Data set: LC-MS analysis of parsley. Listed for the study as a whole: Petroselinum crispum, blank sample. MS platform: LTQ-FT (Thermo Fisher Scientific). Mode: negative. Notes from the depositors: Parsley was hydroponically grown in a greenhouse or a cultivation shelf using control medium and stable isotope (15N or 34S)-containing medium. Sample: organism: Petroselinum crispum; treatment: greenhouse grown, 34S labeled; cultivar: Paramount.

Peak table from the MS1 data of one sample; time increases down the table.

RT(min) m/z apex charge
48.51 1298.4717 3.2e4 -
48.51 648.9730 1.9e4 -
48.55 649.3347 1.7e4 -
48.55 605.3916 1.2e4 -
48.66 606.0172 1.2e4 -
48.71 489.1978 6.6e4 -
48.71 653.1506 3.1e4 -
48.71 129.8311 1.9e4 -
48.71 609.1655 1.9e4 -
48.76 567.3357 3.2e4 -
48.83 785.3464 9.7e4 1
48.83 747.1134 3.5e4 -
48.83 605.3253 2.3e4 -
48.83 649.4162 1.4e4 -
48.89 1179.3411 1.3e5 -
48.89 269.0459 8.6e4 -
48.89 777.2239 7.9e4 -
48.89 523.1812 5.0e4 -
48.89 649.0109 2.8e4 -
48.89 648.8273 2.2e4 -
48.89 649.3756 1.6e4 -
48.94 1316.2972 1.3e5 -
48.94 695.3501 1.0e5 -
48.94 489.1048 5.9e4 -
48.94 783.1604 2.8e4 -
48.99 809.2077 3.4e4 -
49.04 675.1947 4.2e4 -
49.08 507.2088 3.3e4 -
49.13 417.1771 4.4e4 -
49.13 415.1614 4.1e4 -
49.19 1135.3534 7.2e4 -
49.19 1305.4638 5.1e4 -
49.19 551.1974 4.9e4 -
49.19 681.3730 2.1e4 -
49.26 679.3600 1.0e5 -
49.26 693.3302 3.8e4 -
49.26 519.1138 1.8e4 -
49.26 635.2767 1.5e4 -
49.34 545.1867 6.3e4 -
49.34 499.1819 3.6e4 -
49.39 503.1186 2.6e4 -
49.39 678.9303 1.7e4 -
49.45 135.8333 1.7e4 -
49.51 565.1559 9.3e4 -
49.51 1123.3514 5.2e4 1
49.51 633.1822 2.5e4 -
49.51 678.9760 1.8e4 -
49.56 427.1244 1.3e5 -
49.56 493.2290 9.5e4 -
49.56 447.2238 8.4e4 -
49.56 873.3394 8.0e4 -
49.56 875.3541 8.0e4 -
49.56 1125.3515 6.6e4 -
49.62 179.0715 1.2e5 1
49.62 445.2084 5.7e4 -
49.62 1332.3202 5.1e4 -
49.62 1095.3429 1.9e4 -
49.62 845.3081 1.9e4 -
49.68 593.1509 1.4e5 1
49.68 989.7165 3.5e4 -
49.76 723.3836 8.6e4 -
49.76 519.3167 4.0e4 -
49.76 531.2095 3.6e4 -
49.83 577.2140 6.7e4 -
49.83 533.2228 4.5e4 -
49.90 1075.2202 1.0e5 2
49.90 675.2668 8.2e4 -
49.90 1400.7936 6.7e4 2
49.90 323.1136 2.3e4 -
49.90 1031.3775 2.0e4 -
49.96 1104.7222 1.1e5 -
49.96 1443.2881 8.5e4 2
49.96 731.0935 7.9e4 -
49.96 1017.2197 5.2e4 2
49.96 661.2738 4.7e4 -
49.96 729.1006 4.6e4 -
49.96 789.0540 2.6e4 -
49.96 734.7351 1.3e4 -
50.03 565.2147 1.1e5 -
50.03 521.2240 6.4e4 -
50.03 1247.2876 4.5e4 -
50.03 649.3017 3.8e4 -
50.03 833.1163 3.6e4 -
50.03 757.1283 3.4e4 -
50.03 735.3084 3.3e4 -
50.03 647.2857 2.0e4 -
50.03 734.8941 1.6e4 -
50.08 413.2183 1.2e5 1
50.08 421.2080 1.2e5 -
50.08 993.2857 6.1e4 1
50.08 1301.2895 2.4e4 -
50.08 487.1825 1.7e4 -
50.15 709.1993 1.1e5 -
50.15 545.1294 5.2e4 1
50.15 453.1043 4.6e4 -
50.15 1313.3297 4.0e4 -
50.15 409.1142 2.8e4 -
50.23 777.2248 8.4e4 1
50.23 1019.3418 4.5e4 1
50.23 607.3348 3.9e4 -
